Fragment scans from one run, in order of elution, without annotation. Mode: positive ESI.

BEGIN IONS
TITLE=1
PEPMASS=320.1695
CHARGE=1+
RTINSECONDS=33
100.926 881
114.914 429
118.926 83
162.953 105
164.993 62
178.900 999
188.903 420
209.916 71
220.918 430
220.989 111
231.861 304
234.065 240
275.064 81
283.091 64
END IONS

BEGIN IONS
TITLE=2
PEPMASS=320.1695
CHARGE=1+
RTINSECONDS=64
100.046 286
125.055 490
129.883 222
134.909 999
144.914 178
156.980 92
160.192 216
169.906 226
173.859 122
176.885 335
184.906 156
188.925 213
240.848 128
276.178 157
END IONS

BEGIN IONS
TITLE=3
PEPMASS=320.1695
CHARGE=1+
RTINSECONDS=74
101.962 662
110.981 347
122.020 498
128.891 127
130.991 999
131.129 152
145.008 393
158.867 446
158.913 352
175.046 152
186.865 128
202.895 624
224.853 174
257.909 177
END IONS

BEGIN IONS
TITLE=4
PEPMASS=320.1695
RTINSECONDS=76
100.015 144
112.922 448
121.099 148
128.872 135
129.080 141
140.912 305
144.916 999
159.050 195
169.906 283
186.004 248
188.925 134
202.911 301
214.880 148
287.717 372
END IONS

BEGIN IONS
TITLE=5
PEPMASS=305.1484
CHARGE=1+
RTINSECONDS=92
102.959 106
114.931 222
115.977 113
141.952 173
143.014 190
146.019 116
147.027 114
157.023 162
159.019 179
176.998 163
227.047 113
254.827 999
255.016 115
298.771 119
END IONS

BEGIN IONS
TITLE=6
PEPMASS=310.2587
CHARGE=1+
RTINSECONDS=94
101.065 496
110.049 441
110.094 243
110.902 236
111.091 200
112.104 704
115.992 357
139.086 999
140.092 574
148.995 518
160.011 641
229.834 254
230.817 347
301.794 178
END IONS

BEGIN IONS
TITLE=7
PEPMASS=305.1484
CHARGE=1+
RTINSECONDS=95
114.093 478
126.125 568
128.999 522
129.998 564
130.994 448
141.972 459
143.009 879
144.910 818
145.018 999
147.022 417
159.019 448
162.827 379
167.010 417
183.044 589
END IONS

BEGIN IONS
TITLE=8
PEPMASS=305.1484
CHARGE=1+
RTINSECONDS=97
114.980 539
116.994 454
128.004 460
128.994 710
129.990 999
131.004 410
145.019 494
147.022 569
154.018 652
156.011 706
157.022 857
171.033 540
181.023 708
184.047 638
END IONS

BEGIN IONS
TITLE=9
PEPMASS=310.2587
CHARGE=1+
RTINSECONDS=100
112.086 403
112.111 999
112.906 118
124.074 350
132.898 174
132.968 215
137.070 329
139.081 196
140.913 651
151.922 155
152.902 129
155.980 132
158.086 254
258.145 164
END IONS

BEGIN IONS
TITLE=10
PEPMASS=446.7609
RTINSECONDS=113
174.885 29
176.897 21
212.850 999
212.969 20
213.026 19
213.105 27
213.164 20
214.845 459
215.122 22
234.823 62
250.804 72
252.811 131
254.862 37
352.747 32
END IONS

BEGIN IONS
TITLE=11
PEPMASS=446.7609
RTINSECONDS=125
112.896 13
120.967 23
156.881 14
174.891 172
175.901 19
196.873 33
203.047 23
212.851 999
213.087 13
213.916 18
214.851 180
234.837 29
336.784 30
354.754 19
END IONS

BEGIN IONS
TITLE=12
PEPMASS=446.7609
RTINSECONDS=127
174.893 201
174.951 11
176.893 43
203.056 36
203.092 12
212.851 999
213.045 18
213.826 11
214.848 205
215.894 11
234.833 36
251.271 16
276.850 11
END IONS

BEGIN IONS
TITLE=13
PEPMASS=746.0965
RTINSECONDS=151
108.044 144
136.060 387
137.064 66
150.052 327
178.086 77
204.067 120
276.062 60
302.042 999
303.047 100
320.053 379
330.064 41
400.020 99
410.026 71
594.017 58
END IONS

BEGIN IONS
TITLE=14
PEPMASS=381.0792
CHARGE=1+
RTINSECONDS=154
106.062 195
110.066 909
136.157 252
138.063 281
150.051 568
178.138 239
182.907 278
184.900 247
186.908 225
200.916 520
220.917 999
232.855 337
262.022 337
264.853 218
END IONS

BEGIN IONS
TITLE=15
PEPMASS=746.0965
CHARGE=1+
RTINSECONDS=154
108.045 195
136.061 406
150.054 264
176.993 47
178.084 46
204.066 90
258.046 40
276.063 65
302.042 999
303.045 162
312.046 88
320.050 330
400.020 122
410.021 38
END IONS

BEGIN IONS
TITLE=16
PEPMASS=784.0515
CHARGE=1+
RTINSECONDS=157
108.042 209
178.084 406
222.075 262
250.092 286
312.044 279
312.931 217
320.060 202
330.057 288
330.937 844
339.995 999
350.004 683
368.009 292
437.975 403
447.981 206
END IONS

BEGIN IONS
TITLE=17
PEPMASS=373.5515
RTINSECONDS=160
108.044 475
109.046 102
119.033 101
120.039 45
124.051 42
130.066 64
136.063 999
136.929 53
137.063 67
214.858 50
231.862 54
249.874 52
282.867 39
320.047 49
END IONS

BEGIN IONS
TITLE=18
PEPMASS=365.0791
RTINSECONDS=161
108.044 999
119.036 90
136.064 781
152.902 241
160.058 206
198.886 164
200.917 280
215.863 127
216.892 162
220.909 404
232.866 240
234.092 155
240.858 93
312.055 136
END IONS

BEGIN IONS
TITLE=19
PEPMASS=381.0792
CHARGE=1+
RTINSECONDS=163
112.110 791
136.065 999
136.937 340
150.904 297
176.995 469
178.943 618
193.098 361
202.902 756
204.921 302
215.865 301
220.996 440
232.859 677
282.878 492
312.052 406
END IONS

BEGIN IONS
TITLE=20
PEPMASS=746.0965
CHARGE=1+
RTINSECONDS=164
108.044 166
136.061 513
150.054 333
176.995 53
178.085 41
204.064 87
222.078 47
276.065 89
302.042 999
303.045 151
312.049 61
320.052 270
321.056 49
400.015 103
END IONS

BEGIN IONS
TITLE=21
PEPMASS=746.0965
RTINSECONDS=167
108.044 102
136.061 338
150.054 446
151.055 45
178.085 52
204.065 95
276.062 108
302.042 999
303.044 152
312.046 48
320.052 296
321.060 56
400.016 82
410.028 44
END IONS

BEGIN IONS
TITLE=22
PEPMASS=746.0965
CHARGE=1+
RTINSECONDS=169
108.045 112
136.061 398
150.054 378
176.991 49
178.084 72
204.067 84
222.076 61
276.062 117
302.040 999
303.043 155
312.049 81
320.052 398
400.018 103
410.023 54
END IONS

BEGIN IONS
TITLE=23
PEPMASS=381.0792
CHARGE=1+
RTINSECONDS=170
110.078 449
112.114 732
113.117 563
125.062 300
127.084 617
136.063 999
146.059 420
200.923 651
202.910 719
210.952 383
214.868 328
220.916 831
242.856 494
287.831 503
END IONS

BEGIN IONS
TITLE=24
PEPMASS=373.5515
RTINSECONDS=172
105.057 29
108.044 487
109.049 61
119.036 95
125.071 39
130.065 60
136.061 999
136.929 46
137.065 140
138.936 28
176.994 61
178.083 29
204.059 31
222.081 64
END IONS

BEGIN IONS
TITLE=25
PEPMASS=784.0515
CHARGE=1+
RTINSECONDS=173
134.983 380
160.075 256
178.087 533
204.061 304
222.078 346
302.043 387
330.063 281
330.940 803
332.939 801
339.996 432
350.005 999
368.017 390
447.986 403
465.991 291
END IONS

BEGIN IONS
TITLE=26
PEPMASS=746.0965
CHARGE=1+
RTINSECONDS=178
108.043 150
136.062 337
137.063 49
150.055 336
151.056 58
176.992 87
204.064 87
276.058 83
302.042 999
303.047 150
320.053 311
321.051 73
400.017 193
410.025 91
END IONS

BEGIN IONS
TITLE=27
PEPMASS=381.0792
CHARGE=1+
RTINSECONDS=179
112.108 892
123.057 218
134.061 514
136.058 999
158.986 261
169.073 236
202.904 252
204.064 305
215.863 237
220.919 986
222.910 283
264.857 254
286.792 218
300.889 312
END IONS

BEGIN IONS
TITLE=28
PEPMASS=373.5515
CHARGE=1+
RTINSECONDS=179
108.044 270
119.037 114
122.060 33
125.069 46
130.067 39
136.061 999
136.929 28
137.062 72
150.055 31
176.067 28
204.065 54
216.860 32
222.065 35
284.030 32
END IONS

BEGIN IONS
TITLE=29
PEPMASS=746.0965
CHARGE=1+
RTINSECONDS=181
108.043 100
136.061 245
150.054 311
176.997 44
178.085 44
204.061 89
276.064 72
302.042 999
303.045 108
312.045 59
320.052 234
321.051 44
400.017 92
410.024 49
END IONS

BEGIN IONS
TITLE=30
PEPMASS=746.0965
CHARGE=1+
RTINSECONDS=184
108.042 143
136.061 346
150.055 256
204.067 90
276.065 109
284.031 41
302.042 999
303.043 149
312.046 54
320.053 343
321.057 56
330.054 46
400.014 99
410.025 76
END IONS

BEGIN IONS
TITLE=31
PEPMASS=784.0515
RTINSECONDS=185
178.093 514
204.061 497
222.077 342
312.050 616
330.939 715
340.002 722
350.002 999
368.010 401
410.903 386
437.992 693
447.973 964
465.980 450
579.017 360
631.994 400
END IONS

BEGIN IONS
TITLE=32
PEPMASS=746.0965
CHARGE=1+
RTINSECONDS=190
108.043 135
136.061 451
150.053 473
178.086 77
204.064 150
258.052 62
276.062 131
302.042 999
303.046 159
312.050 72
320.054 324
321.052 80
400.019 95
410.022 51
END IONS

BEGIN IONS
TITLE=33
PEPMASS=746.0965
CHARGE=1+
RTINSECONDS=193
108.044 127
136.061 288
137.064 49
150.055 334
178.085 51
204.064 87
258.053 39
276.062 94
302.042 999
303.046 107
312.048 53
320.052 278
321.052 48
400.018 93
END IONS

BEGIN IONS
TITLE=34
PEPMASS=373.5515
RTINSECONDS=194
108.044 540
119.033 137
120.042 34
122.981 36
124.033 61
125.068 50
130.062 32
136.061 999
136.927 27
137.062 114
150.048 34
176.995 57
204.060 54
284.029 52
END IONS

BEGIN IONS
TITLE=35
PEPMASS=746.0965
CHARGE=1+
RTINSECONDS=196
108.046 97
136.062 480
150.054 302
178.088 117
204.067 65
276.064 79
302.041 999
303.044 131
312.052 86
320.053 250
321.051 64
400.022 110
410.022 77
428.035 60
END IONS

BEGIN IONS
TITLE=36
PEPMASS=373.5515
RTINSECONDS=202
108.045 484
119.034 114
120.036 36
120.079 30
134.058 26
136.061 999
136.928 35
137.059 68
148.076 41
178.067 31
204.065 25
282.867 31
302.035 32
320.056 28
END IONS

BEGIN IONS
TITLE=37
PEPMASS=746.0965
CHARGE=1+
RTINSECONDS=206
108.044 124
136.061 313
150.055 436
151.057 43
204.066 106
222.079 45
276.066 63
302.042 999
303.043 81
312.051 74
320.053 311
330.068 41
400.016 142
410.026 42
END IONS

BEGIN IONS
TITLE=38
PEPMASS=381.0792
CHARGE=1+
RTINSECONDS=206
101.039 130
109.048 100
119.032 552
136.064 719
140.949 119
144.951 177
200.913 224
202.916 162
216.888 116
220.919 383
222.920 395
232.869 999
261.993 108
282.877 225
END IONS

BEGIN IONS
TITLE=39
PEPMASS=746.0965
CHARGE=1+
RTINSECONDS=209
108.043 167
136.061 399
150.055 390
176.992 49
204.065 63
276.061 82
302.042 999
303.045 205
312.049 73
320.053 304
321.051 65
400.012 139
410.022 92
575.995 55
END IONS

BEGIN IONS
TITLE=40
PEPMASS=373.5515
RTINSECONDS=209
103.053 27
108.044 531
109.049 44
119.034 107
123.051 60
124.040 28
125.070 28
136.061 999
137.064 117
150.057 32
176.062 32
204.060 34
280.882 27
320.055 30
END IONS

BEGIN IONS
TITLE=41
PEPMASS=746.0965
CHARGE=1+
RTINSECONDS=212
108.043 103
136.061 421
137.063 66
150.055 212
176.991 91
204.066 64
276.064 85
302.041 999
303.044 128
312.048 84
320.053 351
400.023 129
428.037 59
594.011 50
END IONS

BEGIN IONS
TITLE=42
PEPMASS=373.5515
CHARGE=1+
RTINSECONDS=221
108.044 370
109.048 54
119.033 103
120.042 31
123.057 40
125.071 35
130.063 31
133.054 34
136.062 999
137.061 155
158.059 32
198.881 35
204.069 50
320.039 30
END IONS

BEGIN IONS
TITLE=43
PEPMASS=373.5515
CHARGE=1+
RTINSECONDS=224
106.029 38
108.044 528
109.052 23
119.033 103
122.060 51
136.061 999
136.926 20
137.064 41
148.040 29
148.074 40
150.054 77
176.992 43
204.063 48
320.058 22
END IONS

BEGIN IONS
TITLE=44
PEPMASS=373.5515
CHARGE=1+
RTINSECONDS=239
106.063 23
108.044 381
109.051 32
119.036 127
120.081 33
125.072 31
136.061 999
137.062 72
150.052 41
158.987 27
198.891 35
302.039 35
311.824 23
320.050 44
END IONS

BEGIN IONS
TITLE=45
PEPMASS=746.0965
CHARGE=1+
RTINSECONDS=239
108.042 81
136.062 320
150.054 404
176.994 66
178.085 84
204.064 105
258.050 83
276.063 54
302.042 999
303.045 182
320.051 370
321.053 58
400.018 155
575.990 56
END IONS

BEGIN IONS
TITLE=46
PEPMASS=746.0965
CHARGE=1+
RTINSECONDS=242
108.045 231
136.062 492
137.067 50
150.054 370
178.086 59
204.061 103
302.041 999
303.044 218
312.044 28
320.051 293
400.009 122
410.021 88
514.057 30
711.068 42
END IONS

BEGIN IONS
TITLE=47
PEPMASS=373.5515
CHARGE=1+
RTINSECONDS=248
108.044 313
109.045 59
119.032 106
120.041 39
121.049 23
122.059 51
123.055 44
125.072 31
136.061 999
137.066 67
150.050 32
176.064 24
222.076 26
269.814 29
END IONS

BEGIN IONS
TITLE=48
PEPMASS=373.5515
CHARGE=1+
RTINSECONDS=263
108.044 288
119.036 100
122.060 44
125.071 33
133.075 36
136.061 999
137.065 78
148.037 52
149.071 30
180.067 29
204.062 55
222.059 29
231.863 31
240.082 42
END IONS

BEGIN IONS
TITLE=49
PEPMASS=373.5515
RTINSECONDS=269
108.046 382
109.083 29
118.064 28
119.033 101
121.027 40
125.068 39
130.065 26
136.061 999
137.064 98
148.076 33
163.061 31
176.068 39
227.860 27
260.858 49
END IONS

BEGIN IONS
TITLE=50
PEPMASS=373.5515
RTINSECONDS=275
108.044 410
109.052 36
119.034 212
123.054 44
125.068 53
130.068 28
136.061 999
136.928 26
137.058 71
148.040 35
176.071 35
180.064 32
204.069 30
260.900 34
END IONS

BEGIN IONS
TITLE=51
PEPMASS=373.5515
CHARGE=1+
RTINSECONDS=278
106.027 26
108.044 250
109.046 36
109.069 21
119.030 101
120.041 52
136.061 999
137.060 49
148.069 19
150.052 23
165.072 28
204.064 46
260.896 28
320.053 28
END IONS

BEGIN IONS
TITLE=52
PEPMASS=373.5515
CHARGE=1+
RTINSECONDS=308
103.056 27
105.064 39
108.043 309
119.032 112
120.035 29
122.059 26
125.067 32
136.060 999
137.062 107
148.036 26
176.085 35
205.062 21
302.042 53
320.052 31
END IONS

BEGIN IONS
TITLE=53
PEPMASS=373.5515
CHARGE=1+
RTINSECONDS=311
108.045 468
109.047 57
119.033 198
120.037 78
122.063 67
123.057 86
125.073 57
130.066 56
136.060 999
136.936 47
137.061 111
176.989 47
203.077 46
262.877 76
END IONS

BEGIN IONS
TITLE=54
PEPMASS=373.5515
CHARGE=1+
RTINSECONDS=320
108.044 478
109.052 49
119.034 139
122.055 58
136.061 999
137.063 151
148.038 41
176.991 39
186.062 34
198.875 55
204.059 50
231.853 32
232.871 47
320.050 41
END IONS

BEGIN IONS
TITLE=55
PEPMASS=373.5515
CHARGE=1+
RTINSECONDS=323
108.045 348
109.044 21
119.032 112
121.082 29
124.058 25
136.060 999
137.061 76
148.058 39
190.850 25
205.081 21
213.859 33
280.885 31
284.029 22
302.038 23
END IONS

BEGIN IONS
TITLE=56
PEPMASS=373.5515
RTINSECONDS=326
108.044 435
109.026 24
119.033 176
122.060 26
123.055 54
136.062 999
137.061 155
166.042 24
176.066 34
178.066 54
186.071 36
204.060 38
231.864 24
321.042 28
END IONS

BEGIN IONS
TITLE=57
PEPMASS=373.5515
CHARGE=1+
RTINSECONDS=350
108.044 329
109.053 35
119.035 124
122.060 30
136.062 999
136.927 32
137.063 27
158.977 28
165.054 27
176.076 28
200.910 36
204.067 53
214.067 35
302.044 50
END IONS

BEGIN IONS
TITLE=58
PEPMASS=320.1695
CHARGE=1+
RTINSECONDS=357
100.040 375
108.043 267
114.063 232
122.946 289
127.046 218
151.889 400
152.902 221
161.003 511
169.906 221
182.900 273
184.896 329
202.906 999
214.143 435
240.842 313
END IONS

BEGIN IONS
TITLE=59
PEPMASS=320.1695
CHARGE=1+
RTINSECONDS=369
136.077 362
137.117 253
142.947 164
151.897 396
161.896 159
182.908 205
184.900 298
202.905 999
214.856 192
215.874 294
220.917 297
232.873 325
242.869 445
244.867 176
END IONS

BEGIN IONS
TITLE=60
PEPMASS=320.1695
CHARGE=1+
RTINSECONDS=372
100.044 662
107.018 298
107.082 274
133.930 222
136.925 279
141.003 261
184.894 262
201.922 218
202.909 999
212.849 271
217.044 304
231.845 299
268.812 232
286.789 435
END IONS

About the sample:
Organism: Homo sapiens
Instrument: 6530 QTOF
Time: 0 h
Project: sildenafil human invitro metabolites as time
